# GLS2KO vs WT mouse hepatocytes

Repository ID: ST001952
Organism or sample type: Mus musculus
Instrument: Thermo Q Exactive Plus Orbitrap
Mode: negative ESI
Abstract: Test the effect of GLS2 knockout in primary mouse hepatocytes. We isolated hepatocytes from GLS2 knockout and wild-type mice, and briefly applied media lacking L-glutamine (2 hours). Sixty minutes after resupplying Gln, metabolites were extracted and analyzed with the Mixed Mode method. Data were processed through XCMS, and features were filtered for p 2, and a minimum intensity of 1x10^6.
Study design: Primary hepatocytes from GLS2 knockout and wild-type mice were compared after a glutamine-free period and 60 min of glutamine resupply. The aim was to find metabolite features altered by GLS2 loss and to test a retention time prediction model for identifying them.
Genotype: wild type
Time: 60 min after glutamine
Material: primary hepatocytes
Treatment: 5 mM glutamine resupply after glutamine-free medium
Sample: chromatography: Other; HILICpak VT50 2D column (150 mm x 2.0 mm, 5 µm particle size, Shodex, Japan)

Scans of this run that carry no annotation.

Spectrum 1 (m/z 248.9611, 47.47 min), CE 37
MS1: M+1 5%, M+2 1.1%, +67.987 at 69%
strong (>30%): 70.977 112.986
medium (5-30%): 50.248 55.616 56.203 80.757 97.389

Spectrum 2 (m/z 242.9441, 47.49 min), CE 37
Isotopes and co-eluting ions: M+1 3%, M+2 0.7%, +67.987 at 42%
strong (>30%): 70.962 146.962 174.957
medium (5-30%): 55.952 75.930 94.907 118.967
weak (<5%): 87.985

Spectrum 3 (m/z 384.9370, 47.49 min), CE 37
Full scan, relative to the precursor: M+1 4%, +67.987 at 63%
strong (>30%): 112.986
medium (5-30%): 54.865 131.701 133.331 143.985 217.638

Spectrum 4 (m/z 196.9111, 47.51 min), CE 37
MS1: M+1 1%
strong (>30%): 126.905
medium (5-30%): 71.279 196.912
weak (<5%): 57.979 68.664 79.480 186.716

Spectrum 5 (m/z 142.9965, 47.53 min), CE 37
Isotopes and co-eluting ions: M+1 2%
strong (>30%): 75.009
medium (5-30%): 55.010 72.790 77.326 79.483 115.084 131.470

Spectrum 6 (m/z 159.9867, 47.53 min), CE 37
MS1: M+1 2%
strong (>30%): 61.988
medium (5-30%): 59.030 65.017 97.879 102.040 143.965

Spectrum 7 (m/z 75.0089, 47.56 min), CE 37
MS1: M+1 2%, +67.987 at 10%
strong (>30%): 75.009
medium (5-30%): 72.993

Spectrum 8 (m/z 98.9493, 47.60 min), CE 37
strong (>30%): 98.949
weak (<5%): 67.696 67.918 89.240

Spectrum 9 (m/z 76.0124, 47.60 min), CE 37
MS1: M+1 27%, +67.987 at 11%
strong (>30%): 76.012
medium (5-30%): 62.459

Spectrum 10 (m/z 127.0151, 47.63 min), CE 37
strong (>30%): 126.905

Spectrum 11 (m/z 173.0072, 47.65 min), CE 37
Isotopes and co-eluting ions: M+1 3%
strong (>30%): 75.009 154.948
weak (<5%): 76.970

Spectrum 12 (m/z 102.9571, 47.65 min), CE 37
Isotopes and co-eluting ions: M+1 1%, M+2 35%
strong (>30%): 53.658 86.096

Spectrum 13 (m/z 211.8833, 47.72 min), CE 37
strong (>30%): 126.905
medium (5-30%): 79.489 123.881 124.002 131.334 178.310

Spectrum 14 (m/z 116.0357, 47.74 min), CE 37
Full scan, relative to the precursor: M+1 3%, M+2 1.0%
strong (>30%): 56.376

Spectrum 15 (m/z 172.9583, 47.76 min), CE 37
strong (>30%): 75.009 154.948
weak (<5%): 85.944 87.019 172.959

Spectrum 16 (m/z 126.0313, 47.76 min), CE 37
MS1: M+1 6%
strong (>30%): 69.509 106.826 122.392 126.031

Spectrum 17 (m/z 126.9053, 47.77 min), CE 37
strong (>30%): 126.905

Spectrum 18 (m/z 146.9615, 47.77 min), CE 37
strong (>30%): 71.284
medium (5-30%): 61.425 75.889 83.776 94.430 111.892 131.465

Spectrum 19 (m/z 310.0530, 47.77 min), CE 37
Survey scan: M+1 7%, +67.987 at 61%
strong (>30%): 59.998 78.915 102.056 145.137 170.044 174.077

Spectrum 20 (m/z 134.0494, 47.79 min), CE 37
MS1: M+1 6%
strong (>30%): 134.048
medium (5-30%): 55.181 75.703 107.037 113.428

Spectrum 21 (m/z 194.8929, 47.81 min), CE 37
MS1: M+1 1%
strong (>30%): 126.905
weak (<5%): 69.044 194.894

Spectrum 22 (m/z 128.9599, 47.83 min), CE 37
strong (>30%): 66.198 66.890 72.364 80.403 107.306

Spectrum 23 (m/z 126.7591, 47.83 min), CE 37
strong (>30%): 126.905

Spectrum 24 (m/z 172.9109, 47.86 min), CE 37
strong (>30%): 75.009 154.948
weak (<5%): 140.962

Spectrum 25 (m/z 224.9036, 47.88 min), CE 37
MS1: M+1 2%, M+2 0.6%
strong (>30%): 126.905
weak (<5%): 71.888 224.903

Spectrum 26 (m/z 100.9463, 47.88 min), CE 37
strong (>30%): 100.946
medium (5-30%): 56.020 64.008 64.055

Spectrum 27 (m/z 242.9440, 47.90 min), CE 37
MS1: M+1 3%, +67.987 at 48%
strong (>30%): 146.962 174.957
medium (5-30%): 118.967 227.793

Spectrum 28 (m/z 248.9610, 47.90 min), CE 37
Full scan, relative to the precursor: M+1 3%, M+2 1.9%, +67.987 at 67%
strong (>30%): 70.977 112.986
medium (5-30%): 52.386 54.375 64.536 95.000 96.799 97.769 119.350 146.551 247.360

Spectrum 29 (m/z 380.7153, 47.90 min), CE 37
strong (>30%): 126.905
medium (5-30%): 95.008 380.714
weak (<5%): 68.082

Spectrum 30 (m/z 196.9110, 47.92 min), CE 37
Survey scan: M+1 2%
strong (>30%): 126.905
medium (5-30%): 196.912
weak (<5%): 74.912 75.003

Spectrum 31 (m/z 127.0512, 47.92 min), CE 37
strong (>30%): 126.905
weak (<5%): 127.049

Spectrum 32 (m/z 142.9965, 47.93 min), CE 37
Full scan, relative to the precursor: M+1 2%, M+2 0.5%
strong (>30%): 75.009
medium (5-30%): 52.828 65.092 71.276 71.280 97.169 97.384

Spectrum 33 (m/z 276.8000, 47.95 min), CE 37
strong (>30%): 126.905 276.800
weak (<5%): 52.822 72.787 72.790 90.462 97.774

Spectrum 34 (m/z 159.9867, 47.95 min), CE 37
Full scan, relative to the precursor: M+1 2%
strong (>30%): 61.989
medium (5-30%): 52.807 91.942

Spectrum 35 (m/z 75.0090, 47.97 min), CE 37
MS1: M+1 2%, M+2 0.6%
strong (>30%): 75.009
medium (5-30%): 72.993

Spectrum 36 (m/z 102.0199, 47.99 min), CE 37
strong (>30%): 59.525 72.671

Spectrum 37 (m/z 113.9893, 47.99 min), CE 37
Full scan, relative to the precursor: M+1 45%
strong (>30%): 70.186 77.057 84.417

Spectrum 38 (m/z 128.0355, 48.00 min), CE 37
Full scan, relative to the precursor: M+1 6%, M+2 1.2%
strong (>30%): 128.036
medium (5-30%): 63.866 72.379 109.528

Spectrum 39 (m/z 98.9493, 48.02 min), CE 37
strong (>30%): 98.949
weak (<5%): 53.570 59.746 60.480 80.921 83.171 88.369

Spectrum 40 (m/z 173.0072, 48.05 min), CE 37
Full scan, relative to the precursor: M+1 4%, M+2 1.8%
strong (>30%): 75.009 154.948
medium (5-30%): 72.400
weak (<5%): 126.214

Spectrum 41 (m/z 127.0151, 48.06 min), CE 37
strong (>30%): 126.905

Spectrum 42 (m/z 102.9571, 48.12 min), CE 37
strong (>30%): 71.006 71.010
medium (5-30%): 51.958 65.996 82.994

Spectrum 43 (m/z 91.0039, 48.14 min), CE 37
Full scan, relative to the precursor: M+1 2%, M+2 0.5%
strong (>30%): 53.835

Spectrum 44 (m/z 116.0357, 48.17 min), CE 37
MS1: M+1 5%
strong (>30%): 56.777 94.629

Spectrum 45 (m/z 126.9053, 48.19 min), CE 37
strong (>30%): 126.905

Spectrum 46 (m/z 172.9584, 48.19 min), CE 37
strong (>30%): 75.009 154.948
medium (5-30%): 172.959
weak (<5%): 167.020

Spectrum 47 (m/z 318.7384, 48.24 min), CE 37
strong (>30%): 318.739
medium (5-30%): 126.906
weak (<5%): 62.989 74.053 92.036 138.064 223.740

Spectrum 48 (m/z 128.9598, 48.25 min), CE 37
strong (>30%): 55.222 55.853 59.354 74.695 80.683 92.738 116.277

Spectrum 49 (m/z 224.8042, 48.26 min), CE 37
strong (>30%): 126.905 224.804
weak (<5%): 55.253 56.672 63.475 72.599 74.003 112.766 126.574 131.622

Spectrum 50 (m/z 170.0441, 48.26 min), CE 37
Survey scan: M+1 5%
strong (>30%): 102.057
medium (5-30%): 119.858 142.090 157.811

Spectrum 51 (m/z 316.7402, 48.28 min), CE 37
strong (>30%): 316.740
medium (5-30%): 126.905
weak (<5%): 54.826 61.415 61.892 80.815

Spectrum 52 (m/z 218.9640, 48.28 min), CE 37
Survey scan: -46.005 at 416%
strong (>30%): 154.948 172.958
medium (5-30%): 90.899 171.955

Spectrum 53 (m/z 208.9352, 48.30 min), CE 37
strong (>30%): 71.890 74.733 83.441 95.973 137.409 197.191

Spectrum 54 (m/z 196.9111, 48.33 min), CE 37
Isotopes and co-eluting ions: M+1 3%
strong (>30%): 126.905
medium (5-30%): 96.077 187.068 196.912

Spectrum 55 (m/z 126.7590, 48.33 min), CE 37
strong (>30%): 126.905
weak (<5%): 127.049

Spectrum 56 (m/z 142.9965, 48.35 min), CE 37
strong (>30%): 71.332 75.009
medium (5-30%): 51.031 52.488 59.471 74.393 75.285 80.154 85.458 95.456 105.816

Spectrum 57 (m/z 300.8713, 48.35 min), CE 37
strong (>30%): 95.742 149.230 243.950

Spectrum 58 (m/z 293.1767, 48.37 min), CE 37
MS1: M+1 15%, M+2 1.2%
strong (>30%): 220.148 221.155 236.106
medium (5-30%): 71.014 136.090 177.093 192.116 193.160 205.125 249.187 293.177
weak (<5%): 89.907 99.009 187.232

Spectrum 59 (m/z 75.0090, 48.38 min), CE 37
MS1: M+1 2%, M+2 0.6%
strong (>30%): 75.009
medium (5-30%): 72.993

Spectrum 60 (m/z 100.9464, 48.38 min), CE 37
strong (>30%): 100.946
weak (<5%): 63.093 84.009 84.952

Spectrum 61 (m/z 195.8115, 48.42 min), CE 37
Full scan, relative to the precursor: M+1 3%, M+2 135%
strong (>30%): 160.843 195.812
weak (<5%): 51.396 60.036 98.816

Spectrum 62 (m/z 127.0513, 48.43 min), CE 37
strong (>30%): 126.905

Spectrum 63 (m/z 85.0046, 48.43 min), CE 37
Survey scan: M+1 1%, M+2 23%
strong (>30%): 85.004
medium (5-30%): 83.474

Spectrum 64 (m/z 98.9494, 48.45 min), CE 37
strong (>30%): 98.949
weak (<5%): 82.954

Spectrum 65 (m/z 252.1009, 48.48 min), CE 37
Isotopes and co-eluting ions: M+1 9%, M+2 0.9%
strong (>30%): 126.905 151.040 193.088 252.101
medium (5-30%): 180.113 195.030 208.111
weak (<5%): 109.029 178.063

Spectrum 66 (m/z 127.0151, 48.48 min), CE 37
strong (>30%): 126.905
weak (<5%): 126.757 127.049

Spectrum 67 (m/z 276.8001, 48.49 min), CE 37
strong (>30%): 126.905 276.800
weak (<5%): 84.953 118.916

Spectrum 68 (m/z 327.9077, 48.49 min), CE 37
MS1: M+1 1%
strong (>30%): 126.905
weak (<5%): 63.069 71.735 74.790 81.087 94.172 98.696 104.584

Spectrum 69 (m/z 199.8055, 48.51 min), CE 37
strong (>30%): 162.840 164.837 199.806
medium (5-30%): 72.652
weak (<5%): 100.642 101.749 102.342 113.329 132.808

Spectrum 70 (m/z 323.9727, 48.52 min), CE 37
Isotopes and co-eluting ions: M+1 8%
strong (>30%): 126.905
medium (5-30%): 71.008 251.951
weak (<5%): 102.057 165.891 172.144

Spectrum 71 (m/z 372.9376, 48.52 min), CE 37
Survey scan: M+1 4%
strong (>30%): 126.905
weak (<5%): 73.374 76.086 183.381

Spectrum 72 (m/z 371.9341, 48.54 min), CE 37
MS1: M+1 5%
strong (>30%): 126.905

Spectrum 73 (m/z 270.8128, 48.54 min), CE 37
strong (>30%): 126.905
weak (<5%): 74.100 129.014

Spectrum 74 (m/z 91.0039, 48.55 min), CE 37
strong (>30%): 70.545
medium (5-30%): 53.077 70.549 72.331 74.547 87.831

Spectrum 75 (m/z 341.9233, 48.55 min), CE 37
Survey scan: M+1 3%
strong (>30%): 126.905
weak (<5%): 79.403 132.584 169.476

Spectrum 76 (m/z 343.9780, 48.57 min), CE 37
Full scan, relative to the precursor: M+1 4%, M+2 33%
strong (>30%): 98.949
medium (5-30%): 68.347 72.336 147.258

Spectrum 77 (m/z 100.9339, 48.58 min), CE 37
strong (>30%): 84.951

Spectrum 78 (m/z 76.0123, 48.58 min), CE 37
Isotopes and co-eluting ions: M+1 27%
strong (>30%): 76.012
medium (5-30%): 55.825 63.567 64.341

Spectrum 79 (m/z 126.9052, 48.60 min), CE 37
strong (>30%): 126.905

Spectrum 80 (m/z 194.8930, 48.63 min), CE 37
strong (>30%): 126.905
weak (<5%): 60.998 67.064 72.023 72.026 95.026 170.106 194.893

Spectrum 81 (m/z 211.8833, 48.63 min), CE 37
strong (>30%): 126.905
medium (5-30%): 211.883
weak (<5%): 56.144 70.744 71.376 71.380 110.611 154.874

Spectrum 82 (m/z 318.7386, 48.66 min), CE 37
strong (>30%): 318.738
medium (5-30%): 126.905
weak (<5%): 97.970 306.729

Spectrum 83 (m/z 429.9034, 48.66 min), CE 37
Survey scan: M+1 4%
strong (>30%): 126.905
medium (5-30%): 64.605 72.409 98.227 98.555 152.533

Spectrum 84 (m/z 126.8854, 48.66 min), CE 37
strong (>30%): 126.905
weak (<5%): 127.049

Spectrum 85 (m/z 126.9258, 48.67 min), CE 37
strong (>30%): 126.905
weak (<5%): 127.048

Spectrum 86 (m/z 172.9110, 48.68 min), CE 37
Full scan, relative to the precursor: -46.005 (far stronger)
strong (>30%): 61.273 75.009 79.083 82.899

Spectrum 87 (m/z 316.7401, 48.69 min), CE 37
strong (>30%): 316.741
medium (5-30%): 71.116 126.905
weak (<5%): 52.661 62.661 70.078 113.219 125.530 196.399 216.683

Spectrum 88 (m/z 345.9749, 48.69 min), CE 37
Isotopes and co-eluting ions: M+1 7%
strong (>30%): 100.946
medium (5-30%): 52.486 53.254 57.332 72.370 79.892 190.355 199.883

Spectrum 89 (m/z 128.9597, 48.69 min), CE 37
strong (>30%): 85.030 118.575 127.062

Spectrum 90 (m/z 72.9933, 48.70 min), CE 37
strong (>30%): 70.374 72.993

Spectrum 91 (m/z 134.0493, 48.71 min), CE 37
strong (>30%): 107.036 134.048
medium (5-30%): 92.026
weak (<5%): 55.814 57.874 61.742 63.879 94.537
